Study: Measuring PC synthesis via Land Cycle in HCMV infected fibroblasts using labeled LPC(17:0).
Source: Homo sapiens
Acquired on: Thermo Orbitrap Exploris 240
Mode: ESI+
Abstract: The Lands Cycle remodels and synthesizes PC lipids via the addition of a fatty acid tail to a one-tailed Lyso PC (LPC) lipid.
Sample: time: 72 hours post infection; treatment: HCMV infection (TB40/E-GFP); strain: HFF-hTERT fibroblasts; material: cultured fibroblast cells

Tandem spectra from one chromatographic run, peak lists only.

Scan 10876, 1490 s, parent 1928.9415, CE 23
VS [over 50%] at m/z 202.078.
S [20 to 50%] at m/z 220.050,633.893,560.973,1497.168,432.844,225.498,576.386,261.064,208.839,193.285,350.928,239.235.

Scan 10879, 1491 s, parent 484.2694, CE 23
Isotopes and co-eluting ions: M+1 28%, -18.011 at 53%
VS [over 50%] at m/z 484.276.
S [20 to 50%] at m/z 110.964,148.853,338.220,309.910,97.061.

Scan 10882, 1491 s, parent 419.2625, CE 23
VS [over 50%] at m/z 136.171,60.073,64.079,207.254,275.944.

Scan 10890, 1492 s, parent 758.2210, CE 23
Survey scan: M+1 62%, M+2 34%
VS [over 50%] at m/z 299.062,429.088,503.107,415.036.
S [20 to 50%] at m/z 355.070,281.051,359.028,239.095,221.085.
M [5 to 20%] at m/z 149.045,167.056,202.089,80.948,341.019,166.059,167.960,398.797,90.948.

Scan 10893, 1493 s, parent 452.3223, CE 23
VS [over 50%] at m/z 202.089,273.768,97.911.
S [20 to 50%] at m/z 56.936,284.147.

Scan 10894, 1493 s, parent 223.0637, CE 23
VS [over 50%] at m/z 223.064.
S [20 to 50%] at m/z 55.710,59.921,51.175,49.817,68.116,183.606,130.475,69.523,84.273.

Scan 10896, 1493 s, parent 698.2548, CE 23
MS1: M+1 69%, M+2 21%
VS [over 50%] at m/z 202.090,369.124,239.095,107.896,322.669,554.726,251.828.
S [20 to 50%] at m/z 150.176.

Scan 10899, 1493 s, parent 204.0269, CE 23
VS [over 50%] at m/z 204.027.
S [20 to 50%] at m/z 202.090.
M [5 to 20%] at m/z 139.873.

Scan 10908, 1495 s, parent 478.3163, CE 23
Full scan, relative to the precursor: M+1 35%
VS [over 50%] at m/z 179.844,228.970,77.109,142.849,253.196,448.803.

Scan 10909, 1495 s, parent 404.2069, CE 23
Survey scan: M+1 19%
VS [over 50%] at m/z 247.928,167.121,400.265,55.007,72.907,315.709.

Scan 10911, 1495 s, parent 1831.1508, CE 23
VS [over 50%] at m/z 555.840,362.821,152.965,353.991,330.657.

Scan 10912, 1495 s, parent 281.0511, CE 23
VS [over 50%] at m/z 281.052,202.090.
S [20 to 50%] at m/z 177.917,97.070,195.845.
